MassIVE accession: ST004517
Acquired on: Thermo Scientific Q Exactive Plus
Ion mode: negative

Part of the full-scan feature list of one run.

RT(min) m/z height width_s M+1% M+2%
10.69 280.622 2.1e5 19 32 -
10.69 293.630 1.1e5 15 33 -
10.69 129.976 1.0e5 37 - -
10.69 430.227 8.1e4 4 29 -
10.70 387.203 5.2e5 4 21 3
10.70 315.136 1.9e5 4 - -
10.70 297.125 1.8e5 3 18 -
10.70 253.135 9.7e4 4 - -
10.70 215.129 3.8e5 4 11 -
10.70 599.251 1.1e5 4 41 -
10.72 745.366 1.3e5 3 42 9
10.73 513.344 3.6e5 3 29 5
10.73 357.087 1.2e5 3 20 -
10.74 286.622 9.4e4 16 31 -
10.75 427.180 7.3e5 4 23 4
10.75 313.120 3.7e5 3 17 -
10.75 453.286 2.8e5 4 26 -
10.75 464.303 1.9e5 3 42 -
10.75 326.161 9.4e4 4 17 -
10.75 331.249 1.0e5 3 17 -
10.76 462.286 8.5e5 3 29 -
10.76 607.314 2.9e5 4 39 9
10.77 146.966 5.8e5 4 - -
10.78 378.102 1.2e5 4 18 -
10.78 547.295 9.3e4 4 33 -
10.79 423.275 4.4e5 3 25 4
10.79 499.328 3.2e5 3 28 -
10.80 483.333 1.2e5 3 29 -
10.80 367.159 2.9e5 4 23 5
10.81 223.101 1.0e5 4 - -
10.83 146.966 6.0e5 7 - -
10.83 496.274 2.4e5 3 33 -
10.83 415.144 2.4e5 4 19 -
10.84 403.104 8.9e4 3 21 -
10.84 300.638 8.3e4 17 37 -
10.84 449.255 8.2e4 4 25 -
10.85 493.224 4.0e5 3 26 -
10.85 556.220 1.4e5 4 25 -
10.85 327.218 1.4e5 5 21 -
10.85 467.212 1.3e5 4 25 -
10.86 285.041 2.3e5 3 13 -
10.86 499.328 3.4e5 3 28 -
10.86 487.237 2.2e5 4 27 -
10.86 383.208 8.4e4 25 23 -
10.87 399.185 2.1e5 4 22 -
10.87 307.130 2.0e5 25 - -
10.87 379.213 1.1e5 3 23 -
10.88 329.067 1.1e5 4 25 -
10.89 248.098 1.9e5 3 12 -
10.90 293.140 1.3e5 4 17 -
10.90 521.324 8.3e4 3 33 -
10.92 527.269 1.9e5 4 30 -
10.92 415.216 6.6e5 4 22 4
10.92 481.317 1.6e5 4 29 -
10.94 453.286 6.4e5 3 27 5
10.94 315.136 5.3e5 4 - -
10.94 423.276 3.0e5 3 25 -
10.94 432.243 2.1e5 4 24 -
10.94 331.249 8.6e4 6 24 -
10.95 511.286 4.5e5 3 29 -
10.95 367.211 2.5e5 3 21 -
10.95 408.224 1.5e5 3 - -
10.95 431.211 9.7e4 4 23 -
10.96 587.288 7.5e5 3 37 -
10.97 437.055 9.7e4 6 23 -
10.97 485.222 9.5e4 11 - -
10.97 535.341 9.0e4 3 31 -
10.98 227.129 2.4e5 5 15 -
10.98 511.328 1.9e5 6 33 -
10.98 401.088 1.1e5 3 24 -
10.99 513.344 1.8e5 9 31 -
10.99 517.284 1.5e5 3 26 -
10.99 84.991 8.3e4 37 - -
11.01 469.227 4.7e5 5 27 3
11.01 487.285 1.9e5 3 27 -
11.01 321.171 9.3e4 7 22 -
11.01 290.143 9.2e4 5 17 -
11.02 553.322 1.6e5 4 35 13
11.02 391.249 1.4e5 3 24 -
11.03 674.322 2.8e5 3 37 8
11.03 426.196 1.4e5 3 23 -
11.03 541.284 8.8e4 4 31 -
11.04 146.966 6.0e5 7 - -
11.04 609.270 9.8e4 6 39 -
11.04 650.283 9.0e4 6 34 -
11.04 341.103 8.7e4 4 21 -
11.05 403.270 3.4e5 15 25 4
11.06 423.275 7.1e5 4 25 5
11.06 483.333 3.6e5 3 28 5
11.06 297.113 1.3e5 4 22 -
11.07 640.371 7.6e5 3 34 8
11.07 283.119 7.0e5 4 15 2
11.07 314.144 1.7e5 5 13 -
11.07 594.364 1.1e5 3 31 -
11.08 469.281 8.9e5 3 - -
11.08 315.136 4.0e5 4 - -
11.08 638.355 1.9e5 3 36 -
11.08 397.260 2.1e5 4 24 -
11.10 242.176 5.4e5 4 15 -
11.10 446.291 3.0e5 3 27 -
